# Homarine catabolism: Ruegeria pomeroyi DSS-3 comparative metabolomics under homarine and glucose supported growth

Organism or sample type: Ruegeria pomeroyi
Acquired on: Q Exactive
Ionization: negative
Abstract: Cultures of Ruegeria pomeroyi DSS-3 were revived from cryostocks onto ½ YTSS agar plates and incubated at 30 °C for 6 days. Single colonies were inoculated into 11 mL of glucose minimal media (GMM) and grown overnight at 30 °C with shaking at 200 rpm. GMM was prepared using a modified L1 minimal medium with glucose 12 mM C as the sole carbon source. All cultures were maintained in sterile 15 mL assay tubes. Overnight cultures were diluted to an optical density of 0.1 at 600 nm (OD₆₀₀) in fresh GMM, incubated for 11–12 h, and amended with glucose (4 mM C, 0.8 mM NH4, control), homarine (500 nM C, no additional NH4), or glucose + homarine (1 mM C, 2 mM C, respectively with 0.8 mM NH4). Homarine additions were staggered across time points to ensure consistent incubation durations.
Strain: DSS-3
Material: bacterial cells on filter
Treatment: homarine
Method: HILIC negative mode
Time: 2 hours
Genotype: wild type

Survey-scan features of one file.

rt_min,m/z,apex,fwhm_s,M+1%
19.47,96.9589,3.0e5,82,-
19.49,61.0165,6.3e4,19,-
19.49,228.0887,6.3e4,35,-
19.49,102.9875,4.8e4,72,-
19.51,220.9358,4.7e4,67,-
19.54,131.0353,2.8e5,10,-
19.54,191.0568,7.6e4,11,-
19.54,205.0726,6.8e4,11,-
19.54,174.0777,6.1e4,9,-
19.54,146.0543,5.8e4,28,-
19.54,164.0821,5.7e4,27,-
19.54,158.0463,5.4e4,47,-
19.54,183.0670,5.3e4,28,-
19.54,137.0458,5.2e4,13,-
19.54,220.0836,4.3e4,14,-
19.54,158.0715,4.3e4,23,-
19.54,180.0771,4.1e4,17,-
19.54,159.0303,3.6e4,25,-
19.54,229.0839,3.4e4,10,-
19.54,219.0882,3.3e4,11,-
19.54,243.0999,3.3e4,10,-
19.55,173.0824,9.2e4,19,-
19.55,116.0243,8.6e4,18,-
19.55,151.0504,5.4e4,15,-
19.55,225.0891,4.8e4,30,-
19.55,196.0622,4.0e4,14,-
19.55,162.0777,3.8e4,25,-
19.55,171.1018,3.5e4,20,-
19.57,99.0188,1.4e5,122,-
19.57,199.1698,6.2e4,39,-
19.57,141.0659,3.4e4,10,-
19.59,165.0406,5.1e4,16,-
19.62,173.9567,4.2e4,21,-
19.62,108.0442,3.5e4,6,-
19.62,115.0056,3.4e4,23,-
19.63,176.0459,4.3e4,19,-
19.63,241.0840,3.9e4,17,-
19.65,61.0006,2.6e5,100,-
19.68,168.0406,3.5e4,13,-
19.70,85.0395,3.7e4,10,-
19.71,115.0025,4.0e4,7,-
19.73,157.0112,4.5e4,106,-
19.74,115.0138,4.2e4,11,-
19.76,71.0126,3.8e4,12,-
19.78,61.0087,5.9e4,13,-
19.78,235.1212,3.8e4,6,-
19.78,141.0296,3.6e4,16,-
19.79,61.0268,4.7e4,5,-
19.79,72.9919,4.6e4,28,-
19.81,165.0186,3.2e4,16,-
19.82,143.0705,3.1e4,10,-
19.82,141.0659,3.1e4,25,-
19.84,204.0887,5.5e4,14,-
19.84,232.0839,3.4e4,10,-
19.84,61.0098,3.3e4,10,-
19.85,61.0269,3.6e4,14,-
19.85,134.9809,3.5e4,16,-
19.87,76.0027,5.5e4,21,-
19.87,128.0091,3.5e4,11,-
19.90,203.0934,4.8e4,35,-
19.90,200.0937,3.6e4,35,-
19.93,118.9410,3.6e4,34,-
19.98,149.0540,4.0e4,13,-
20.00,61.0010,2.3e5,5,-
20.00,61.0167,5.1e4,8,-
20.00,94.9629,3.2e4,8,-
20.01,228.0887,4.8e4,21,-
20.01,200.0573,4.3e4,22,-
20.01,230.1044,3.8e4,13,-
20.01,176.0820,3.8e4,9,-
20.01,174.0777,3.5e4,9,-
20.01,182.0563,3.4e4,10,-
20.01,199.0619,3.4e4,10,-
20.01,176.0458,3.2e4,18,-
20.03,96.9837,3.7e4,38,-
20.08,115.0027,3.8e4,14,-
20.09,132.9832,9.5e4,10,-
20.09,94.0034,5.4e4,35,-
20.09,204.0886,4.5e4,8,-
20.09,154.0613,4.3e4,14,-
20.09,151.0504,4.0e4,16,-
20.09,141.0295,3.9e4,9,-
20.11,61.0088,5.8e4,12,-
20.11,61.0258,5.1e4,91,-
20.11,105.9348,3.7e4,26,-
20.11,115.0138,3.4e4,24,-
20.12,173.9567,3.6e4,30,-
20.14,214.9333,3.9e4,62,-
20.14,133.9840,3.6e4,29,-
20.14,165.0184,3.2e4,9,-
20.16,84.0272,4.3e4,29,-
20.16,141.9654,4.1e4,12,-
20.19,85.0395,3.4e4,30,-
20.19,132.0192,3.1e4,24,-
20.22,225.0892,4.0e4,6,-
20.22,115.0057,3.9e4,35,-
20.27,61.0165,9.2e4,17,-
20.27,134.9808,4.0e4,33,-
20.28,237.1243,5.0e4,34,-
20.28,194.9053,3.3e4,13,-
20.30,107.0371,4.1e4,19,-
20.31,214.0811,7.2e4,5,-
20.31,61.0087,6.0e4,5,-
20.33,61.0358,8.7e4,16,-
20.35,76.0028,4.8e4,8,-
20.35,174.0777,4.5e4,12,-
20.35,162.0777,4.0e4,30,-
20.36,123.9009,3.2e4,54,-
20.38,238.9484,4.3e4,34,-
20.38,235.1212,3.2e4,24,-
20.39,87.0075,1.0e5,130,-
20.39,116.9584,3.2e4,32,-
20.46,61.0359,8.9e4,9,-
20.46,137.0458,5.2e4,6,-
20.46,199.1699,4.6e4,44,-
20.46,226.8174,3.9e4,10,-
20.46,105.9347,3.8e4,39,-
20.46,149.0348,3.1e4,5,-
20.46,133.9840,3.1e4,6,-
20.47,61.0085,4.8e4,23,-
20.47,120.9713,3.2e4,8,-
20.49,61.0270,4.0e4,11,-
20.55,146.0544,4.8e4,15,-
20.57,138.0924,6.6e4,23,-
20.57,93.0001,3.3e4,17,-
20.58,182.0564,4.3e4,11,-
20.61,61.0142,6.2e4,40,-
20.61,149.0540,4.5e4,7,-
20.61,162.0777,4.5e4,26,-
20.61,108.0443,4.0e4,7,-
20.63,138.0298,7.4e4,22,-
20.63,200.0937,4.9e4,23,-
20.63,205.0942,4.6e4,21,-
20.63,176.0822,3.9e4,4,-
20.63,203.0569,3.8e4,18,-
20.63,173.1037,3.5e4,20,-
20.63,219.0884,3.2e4,14,-
20.64,134.9809,3.4e4,8,-
20.66,119.0603,5.5e4,34,-
20.66,84.0272,4.8e4,23,-
20.66,115.0501,3.7e4,25,-
20.68,165.0407,5.3e4,18,-
20.68,165.0185,3.7e4,14,-
20.68,162.0300,3.3e4,9,-
20.68,218.0680,3.2e4,11,-
20.69,103.0388,4.1e4,65,-
20.71,176.0458,5.1e4,33,-
20.74,133.0590,1.0e5,5,-
20.74,184.0622,8.9e4,5,-
20.74,204.0887,7.0e4,17,-
20.74,158.0463,6.9e4,21,-
20.74,147.0303,6.6e4,17,-
20.74,228.0888,6.1e4,27,-
20.74,203.0934,6.0e4,22,-
20.74,142.0400,6.0e4,13,-
20.74,97.0032,5.6e4,8,-
20.74,180.0772,5.5e4,15,-
20.74,196.0622,5.5e4,25,-
20.74,153.0297,5.3e4,17,-
20.74,159.0304,5.2e4,12,-
20.74,168.0406,4.7e4,35,-
20.74,135.0189,4.3e4,40,-
20.74,241.0841,4.3e4,12,-
20.74,169.0512,4.1e4,9,-
20.74,95.0602,3.7e4,13,-
20.74,127.0138,3.5e4,12,-
20.74,117.0448,3.4e4,16,-
20.74,126.0186,3.2e4,20,-
20.74,115.0290,3.2e4,14,-
20.75,183.0668,5.4e4,12,-
20.75,158.0351,4.4e4,17,-
20.75,158.0714,3.6e4,7,-
20.75,156.9389,3.3e4,38,-
20.75,122.0713,3.2e4,17,-
20.77,92.0323,4.8e4,20,-
20.77,232.0836,3.4e4,10,-
20.80,176.0570,3.1e4,15,-
20.82,128.0342,8.2e4,36,-
20.82,199.0618,4.6e4,17,-
20.82,156.9075,3.3e4,18,-
20.83,66.0085,2.5e5,17,-
20.83,108.0191,2.0e5,24,-
20.83,188.0572,6.1e4,25,-
20.83,200.0573,4.3e4,16,-
20.83,153.0660,3.4e4,10,-
20.85,230.1044,4.4e4,17,-
20.86,214.9332,4.1e4,25,-
20.86,61.0368,4.1e4,8,-
20.88,115.0025,3.3e4,7,-
20.93,61.0023,1.3e5,9,-
20.93,99.0552,3.2e4,9,-
20.96,210.0590,1.6e5,18,-
20.96,141.0005,8.3e4,38,-
20.96,61.0270,6.0e4,5,-
20.96,82.9597,5.5e4,24,-
20.97,214.0811,1.4e5,7,-
20.97,151.0616,7.0e4,24,-
20.97,137.0459,5.5e4,8,-
20.97,177.0411,5.0e4,23,-
20.97,168.0772,3.8e4,7,-
